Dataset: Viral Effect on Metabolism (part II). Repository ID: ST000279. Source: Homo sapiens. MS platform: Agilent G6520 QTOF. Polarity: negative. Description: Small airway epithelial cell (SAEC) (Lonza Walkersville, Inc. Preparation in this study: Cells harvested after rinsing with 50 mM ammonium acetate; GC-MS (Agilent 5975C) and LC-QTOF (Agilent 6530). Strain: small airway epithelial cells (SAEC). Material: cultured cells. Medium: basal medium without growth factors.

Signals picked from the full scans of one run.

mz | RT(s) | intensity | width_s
495.287 | 108 | 2.5e3 | 13
416.270 | 109 | 2.0e4 | 17
461.290 | 109 | 7.9e3 | 20
489.297 | 109 | 5.5e3 | 9
463.289 | 109 | 5.2e3 | 10
635.361 | 109 | 4.9e3 | 20
472.256 | 109 | 3.7e3 | 14
388.134 | 109 | 2.5e3 | 12
275.221 | 110 | 1.4e4 | 11
470.257 | 110 | 5.6e3 | 12
515.294 | 110 | 4.8e3 | 17
304.171 | 110 | 4.5e3 | 20
460.305 | 110 | 4.0e3 | 5
255.025 | 110 | 2.7e3 | 35
257.048 | 110 | 2.5e3 | 13
122.968 | 111 | 2.4e3 | 12
513.296 | 112 | 4.4e3 | 17
514.302 | 113 | 4.0e3 | 13
517.289 | 114 | 5.2e3 | 19
663.342 | 114 | 5.0e3 | 8
637.350 | 114 | 3.3e3 | 8
471.269 | 114 | 3.2e3 | 18
287.226 | 114 | 3.1e3 | 11
581.368 | 115 | 2.2e4 | 19
459.310 | 115 | 1.4e4 | 18
390.254 | 115 | 1.3e4 | 17
487.285 | 115 | 1.0e4 | 18
591.336 | 115 | 7.3e3 | 19
609.350 | 115 | 6.5e3 | 11
599.378 | 115 | 5.8e3 | 18
503.284 | 115 | 5.1e3 | 19
583.352 | 115 | 4.5e3 | 20
511.314 | 115 | 4.2e3 | 13
445.287 | 115 | 3.7e3 | 12
624.408 | 115 | 3.4e3 | 17
637.344 | 115 | 3.2e3 | 9
502.344 | 115 | 3.2e3 | 10
420.263 | 115 | 2.6e3 | 10
538.331 | 115 | 2.5e3 | 14
433.296 | 116 | 5.8e4 | 14
407.280 | 116 | 2.0e4 | 18
449.291 | 116 | 8.8e3 | 18
463.299 | 116 | 7.0e3 | 14
365.227 | 116 | 5.4e3 | 15
347.213 | 116 | 4.3e3 | 18
391.249 | 116 | 4.2e3 | 16
450.307 | 116 | 3.8e3 | 18
477.330 | 116 | 3.5e3 | 8
444.248 | 116 | 3.0e3 | 14
565.322 | 116 | 2.9e3 | 12
364.240 | 116 | 2.9e3 | 11
419.265 | 116 | 2.8e3 | 10
505.284 | 116 | 2.7e3 | 16
490.296 | 116 | 2.6e3 | 12
245.044 | 116 | 2.6e3 | 17
563.352 | 116 | 2.6e3 | 18
406.251 | 116 | 2.6e3 | 15
476.333 | 117 | 7.5e3 | 14
273.241 | 117 | 2.9e3 | 12
627.555 | 117 | 2.7e3 | 11
242.177 | 118 | 1.2e4 | 16
563.551 | 119 | 7.1e3 | 10
599.526 | 119 | 4.3e3 | 13
535.519 | 119 | 3.7e3 | 11
366.337 | 120 | 1.9e4 | 13
157.123 | 120 | 1.3e4 | 18
426.357 | 120 | 1.2e4 | 17
396.348 | 120 | 8.3e3 | 16
591.581 | 120 | 3.7e3 | 11
223.134 | 121 | 2.7e3 | 15
336.327 | 122 | 1.5e5 | 13
308.296 | 122 | 8.1e3 | 13
334.310 | 122 | 2.5e3 | 13
299.116 | 124 | 2.8e3 | 15
205.160 | 126 | 3.3e3 | 12
1040.037 | 129 | 1.7e4 | 4
1176.236 | 129 | 9.6e3 | 5
165.979 | 129 | 3.3e3 | 14
123.012 | 130 | 8.9e3 | 24
367.346 | 130 | 3.6e3 | 10
215.035 | 130 | 3.1e3 | 4
233.045 | 131 | 1.6e4 | 18
255.091 | 131 | 2.9e3 | 14
154.947 | 132 | 3.8e4 | 17
186.973 | 132 | 1.1e4 | 17
253.020 | 132 | 1.0e4 | 17
365.109 | 132 | 5.3e3 | 16
174.956 | 132 | 4.8e3 | 18
271.029 | 132 | 4.4e3 | 37
255.027 | 132 | 4.3e3 | 19
196.997 | 132 | 4.2e3 | 22
291.100 | 132 | 3.6e3 | 17
275.087 | 132 | 3.2e3 | 10
340.202 | 132 | 2.8e3 | 10
172.958 | 133 | 5.3e4 | 17
261.059 | 133 | 1.4e4 | 15
136.937 | 133 | 1.1e4 | 17
173.957 | 133 | 5.9e3 | 17
168.965 | 133 | 4.5e3 | 18
227.074 | 133 | 4.4e3 | 6
262.069 | 133 | 4.1e3 | 16
185.027 | 133 | 4.0e3 | 15
361.185 | 133 | 3.9e3 | 15
305.139 | 133 | 3.9e3 | 13
194.940 | 133 | 3.5e3 | 16
297.241 | 133 | 3.1e3 | 11
156.993 | 133 | 2.5e3 | 15
265.148 | 134 | 8.2e5 | 14
293.179 | 134 | 2.7e5 | 14
221.028 | 134 | 1.9e5 | 14
235.043 | 134 | 1.2e5 | 14
311.168 | 134 | 4.9e4 | 15
207.012 | 134 | 4.0e4 | 14
249.057 | 134 | 3.5e4 | 13
321.210 | 134 | 3.5e4 | 14
297.153 | 134 | 2.3e4 | 15
247.047 | 134 | 1.8e4 | 16
225.059 | 134 | 1.8e4 | 13
285.047 | 134 | 1.2e4 | 18
339.199 | 134 | 1.0e4 | 16
237.095 | 134 | 8.3e3 | 14
347.168 | 134 | 6.8e3 | 12
239.075 | 134 | 6.4e3 | 15
116.961 | 134 | 5.0e3 | 26
253.084 | 134 | 4.0e3 | 7
277.907 | 134 | 3.4e3 | 13
271.226 | 134 | 3.1e3 | 18
234.044 | 134 | 2.7e3 | 14
463.179 | 134 | 2.5e3 | 13
325.184 | 135 | 4.0e4 | 15
116.928 | 135 | 7.6e3 | 16
165.023 | 135 | 5.2e3 | 19
183.009 | 135 | 4.6e3 | 16
157.065 | 135 | 4.0e3 | 9
241.085 | 135 | 3.3e3 | 6
285.204 | 135 | 2.5e3 | 22
121.030 | 136 | 5.6e3 | 21
269.244 | 136 | 5.4e3 | 19
155.947 | 136 | 4.1e3 | 17
227.071 | 136 | 3.9e3 | 8
156.947 | 136 | 3.8e3 | 19
213.058 | 136 | 3.0e3 | 14
337.225 | 136 | 2.5e3 | 5
390.965 | 138 | 2.5e3 | 14
1033.988 | 139 | 1.6e4 | 22
312.987 | 140 | 4.0e3 | 14
292.891 | 141 | 4.2e3 | 15
283.264 | 142 | 6.9e4 | 21
966.000 | 142 | 5.4e4 | 16
882.997 | 142 | 4.7e3 | 13
715.973 | 142 | 4.1e3 | 12
867.001 | 142 | 2.7e3 | 15
367.352 | 142 | 2.6e3 | 7
119.036 | 143 | 1.6e5 | 18
982.991 | 143 | 1.1e5 | 15
966.997 | 143 | 8.3e4 | 15
996.010 | 143 | 2.8e4 | 20
940.001 | 143 | 2.7e4 | 12
125.007 | 143 | 1.6e4 | 11
955.971 | 143 | 1.3e4 | 16
253.217 | 143 | 7.6e3 | 20
232.924 | 143 | 5.7e3 | 17
137.028 | 143 | 4.5e3 | 15
727.993 | 143 | 2.5e3 | 15
337.230 | 143 | 2.5e3 | 9
281.248 | 144 | 8.2e3 | 21
115.075 | 144 | 3.2e3 | 23
235.181 | 145 | 1.8e4 | 5
236.177 | 145 | 4.5e3 | 8
255.090 | 145 | 4.4e3 | 7
283.084 | 145 | 3.7e3 | 11
497.284 | 145 | 2.4e3 | 5
233.154 | 146 | 2.3e4 | 4
191.021 | 146 | 3.1e3 | 8
299.118 | 146 | 2.7e3 | 5
581.368 | 147 | 2.9e3 | 8
407.279 | 149 | 3.4e3 | 15
894.943 | 152 | 2.7e3 | 7
844.945 | 153 | 5.2e3 | 9
794.949 | 154 | 5.6e3 | 9
744.951 | 156 | 3.9e3 | 11
411.106 | 156 | 3.2e3 | 20
375.132 | 158 | 3.6e3 | 17
694.955 | 159 | 3.3e3 | 17
644.958 | 160 | 2.7e3 | 19
263.043 | 161 | 3.1e3 | 20
594.962 | 161 | 2.6e3 | 22
255.088 | 162 | 6.3e3 | 20
130.994 | 162 | 3.7e3 | 79
544.965 | 163 | 2.6e3 | 27
380.975 | 165 | 2.6e3 | 36
844.945 | 167 | 2.8e3 | 19
430.974 | 169 | 2.6e3 | 32
444.973 | 169 | 2.5e3 | 36
794.949 | 170 | 3.8e3 | 22
397.135 | 170 | 2.5e3 | 82
394.975 | 172 | 2.7e3 | 42
744.952 | 173 | 2.7e3 | 25
285.100 | 174 | 3.0e4 | 474
694.955 | 175 | 2.6e3 | 14
208.072 | 176 | 1.9e4 | 493
330.982 | 178 | 3.4e3 | 46
253.074 | 179 | 9.6e3 | 467
262.074 | 180 | 2.7e3 | 338
248.048 | 181 | 2.5e3 | 26
280.986 | 182 | 3.7e3 | 53
263.046 | 182 | 3.1e3 | 48
230.989 | 183 | 4.7e3 | 60
421.225 | 194 | 1.2e4 | 8
321.210 | 195 | 5.0e3 | 16
247.045 | 200 | 2.3e4 | 223
272.067 | 200 | 3.6e3 | 40
209.068 | 201 | 1.4e4 | 106
180.992 | 201 | 3.7e3 | 73
293.179 | 203 | 2.3e4 | 14
429.124 | 203 | 5.4e3 | 47
245.043 | 204 | 3.3e4 | 50
59.015 | 204 | 1.1e4 | 574
426.129 | 204 | 2.7e3 | 37
427.125 | 207 | 1.0e4 | 36
246.047 | 207 | 3.2e3 | 48
248.048 | 208 | 3.0e3 | 42
271.084 | 209 | 6.8e3 | 500
339.199 | 209 | 3.8e3 | 13
428.129 | 210 | 3.2e3 | 37
283.068 | 211 | 3.8e3 | 9
330.983 | 212 | 3.3e3 | 337
265.148 | 213 | 6.4e4 | 18
248.973 | 214 | 2.2e4 | 104
475.222 | 215 | 3.5e3 | 13
134.047 | 216 | 1.8e4 | 19
325.184 | 216 | 9.5e3 | 11
311.168 | 221 | 8.0e3 | 11
230.990 | 225 | 4.9e3 | 36
194.056 | 225 | 2.8e3 | 130
297.153 | 227 | 3.6e3 | 12
263.044 | 232 | 3.1e3 | 37
180.992 | 234 | 4.0e3 | 474
311.295 | 236 | 5.5e3 | 12
225.080 | 237 | 6.4e3 | 239
271.029 | 237 | 3.0e3 | 85
249.029 | 238 | 9.4e3 | 106
207.070 | 241 | 1.4e5 | 503
291.103 | 243 | 2.5e3 | 67
241.073 | 246 | 1.6e4 | 19
251.096 | 247 | 5.4e3 | 11
379.251 | 247 | 5.0e3 | 11
283.264 | 248 | 2.4e5 | 12
286.102 | 248 | 5.3e3 | 451
130.993 | 248 | 3.9e3 | 383
249.034 | 255 | 8.5e3 | 14
269.248 | 257 | 7.7e3 | 15
220.065 | 260 | 2.6e3 | 109
221.031 | 261 | 2.5e3 | 112
255.233 | 264 | 1.8e5 | 14
351.221 | 265 | 3.8e3 | 14
193.054 | 272 | 1.8e4 | 494
241.217 | 275 | 7.0e3 | 21
248.973 | 276 | 3.4e4 | 80
249.027 | 277 | 1.1e4 | 17
227.202 | 285 | 1.9e4 | 14
263.043 | 285 | 3.0e3 | 16
233.002 | 287 | 2.7e3 | 9
249.030 | 290 | 1.0e4 | 93
275.106 | 292 | 3.6e3 | 617
248.048 | 292 | 2.7e3 | 22
313.217 | 294 | 1.4e4 | 14
271.028 | 295 | 3.0e3 | 62
263.046 | 302 | 3.2e3 | 19
303.232 | 307 | 7.3e3 | 15
263.044 | 307 | 3.4e3 | 44
199.170 | 308 | 1.7e4 | 13
301.217 | 308 | 4.7e3 | 19
299.202 | 310 | 1.9e4 | 13
248.049 | 310 | 2.6e3 | 77
351.094 | 311 | 4.1e3 | 361
267.147 | 316 | 2.6e3 | 79
271.026 | 321 | 2.5e3 | 8
325.021 | 325 | 4.6e3 | 168
237.085 | 327 | 4.8e3 | 11
287.101 | 332 | 2.7e3 | 250
171.139 | 337 | 7.2e3 | 38
345.089 | 341 | 3.2e3 | 166
339.034 | 343 | 3.6e3 | 227
221.030 | 348 | 3.0e3 | 53
138.020 | 350 | 2.7e3 | 17
157.124 | 351 | 1.1e4 | 17
230.990 | 354 | 4.2e3 | 156
211.065 | 356 | 4.7e3 | 470
365.109 | 360 | 4.3e3 | 372
249.029 | 367 | 9.9e3 | 23
143.108 | 367 | 9.8e3 | 16
271.028 | 367 | 2.7e3 | 66
1040.039 | 370 | 1.4e4 | 4
1176.234 | 370 | 1.1e4 | 4
957.969 | 370 | 2.7e3 | 6
269.246 | 370 | 2.5e3 | 229
311.169 | 370 | 2.5e3 | 94
194.056 | 379 | 2.6e3 | 193
352.037 | 385 | 2.7e3 | 23
366.053 | 385 | 2.7e3 | 16
352.043 | 386 | 3.2e3 | 9
372.110 | 386 | 2.9e3 | 22
61.989 | 388 | 7.5e3 | 21
291.102 | 402 | 2.8e3 | 115
225.080 | 403 | 5.3e3 | 236
263.043 | 403 | 3.3e3 | 66
115.077 | 409 | 4.6e3 | 18
231.087 | 420 | 2.8e3 | 152
291.104 | 433 | 2.5e3 | 18
242.176 | 436 | 1.5e4 | 17
263.046 | 437 | 2.9e3 | 18
255.026 | 448 | 2.5e3 | 50
249.030 | 456 | 9.5e3 | 113
217.073 | 458 | 4.9e3 | 158
228.161 | 460 | 3.0e3 | 16
263.046 | 460 | 3.0e3 | 8
121.029 | 466 | 4.6e3 | 22
230.991 | 474 | 3.6e3 | 71
391.275 | 475 | 2.5e3 | 9
263.042 | 490 | 3.1e3 | 30
291.103 | 492 | 2.6e3 | 28
230.989 | 496 | 4.3e3 | 118
262.073 | 504 | 2.7e3 | 38
325.021 | 525 | 5.5e3 | 225
261.057 | 526 | 4.4e3 | 68
247.046 | 529 | 2.5e4 | 221
274.054 | 529 | 5.3e3 | 499
339.033 | 529 | 4.5e3 | 210
233.002 | 529 | 3.6e3 | 33
345.089 | 529 | 3.6e3 | 376
249.034 | 531 | 1.2e4 | 22
307.012 | 532 | 2.6e3 | 28
327.016 | 532 | 2.5e3 | 50
263.045 | 533 | 3.1e3 | 69
139.999 | 535 | 6.7e3 | 14
330.983 | 540 | 2.7e3 | 50
248.050 | 544 | 2.9e3 | 26
271.027 | 546 | 2.5e3 | 74
233.001 | 570 | 2.5e3 | 19
280.986 | 577 | 2.7e3 | 152
437.088 | 589 | 4.4e3 | 15
289.073 | 597 | 2.7e3 | 11
233.046 | 603 | 1.3e4 | 196
230.987 | 604 | 3.0e3 | 7
215.037 | 604 | 2.6e3 | 152
330.983 | 605 | 2.6e3 | 98
255.027 | 614 | 4.6e3 | 161
230.990 | 615 | 3.2e3 | 54
163.025 | 619 | 3.3e3 | 16
257.046 | 620 | 3.6e3 | 142
291.101 | 627 | 2.6e3 | 85
289.075 | 634 | 2.8e3 | 22
982.993 | 636 | 4.5e4 | 4
141.017 | 636 | 1.8e4 | 152
1033.988 | 636 | 1.4e4 | 4
996.010 | 636 | 1.3e4 | 4
1040.036 | 636 | 1.1e4 | 4
955.970 | 636 | 9.9e3 | 4
1176.233 | 636 | 9.6e3 | 4
116.963 | 636 | 5.9e3 | 174
957.967 | 636 | 3.5e3 | 5
253.217 | 636 | 3.3e3 | 110
269.044 | 636 | 2.9e3 | 121
194.940 | 640 | 3.5e3 | 179
188.940 | 641 | 7.6e3 | 91
176.983 | 641 | 5.2e3 | 136
122.968 | 658 | 5.9e3 | 132
475.298 | 658 | 2.6e3 | 101
138.942 | 660 | 3.3e3 | 297
204.914 | 662 | 3.7e3 | 145
289.074 | 662 | 2.5e3 | 43
511.319 | 698 | 2.5e3 | 10
515.291 | 699 | 2.7e3 | 58
513.291 | 710 | 2.7e3 | 210
339.034 | 713 | 2.7e3 | 228
414.253 | 722 | 3.1e3 | 477
515.291 | 733 | 3.1e3 | 40
470.255 | 738 | 3.4e3 | 261
365.229 | 738 | 2.6e3 | 23
663.354 | 744 | 2.6e3 | 51
635.359 | 749 | 3.1e3 | 278
472.254 | 749 | 2.6e3 | 151
488.276 | 749 | 2.5e3 | 88
607.383 | 750 | 6.0e3 | 534
487.283 | 763 | 5.9e3 | 269
418.252 | 769 | 2.8e3 | 189
463.287 | 775 | 2.9e3 | 8
722.042 | 778 | 3.6e3 | 14
662.101 | 779 | 1.4e5 | 12
578.009 | 779 | 1.7e4 | 13
684.082 | 779 | 9.6e3 | 13
540.053 | 780 | 1.8e5 | 12
562.035 | 780 | 2.5e4 | 13
608.384 | 791 | 2.6e3 | 390
517.285 | 792 | 2.8e3 | 287
460.303 | 796 | 2.6e3 | 29
171.139 | 796 | 2.6e3 | 404
448.265 | 799 | 3.0e3 | 368
391.246 | 804 | 3.1e3 | 168
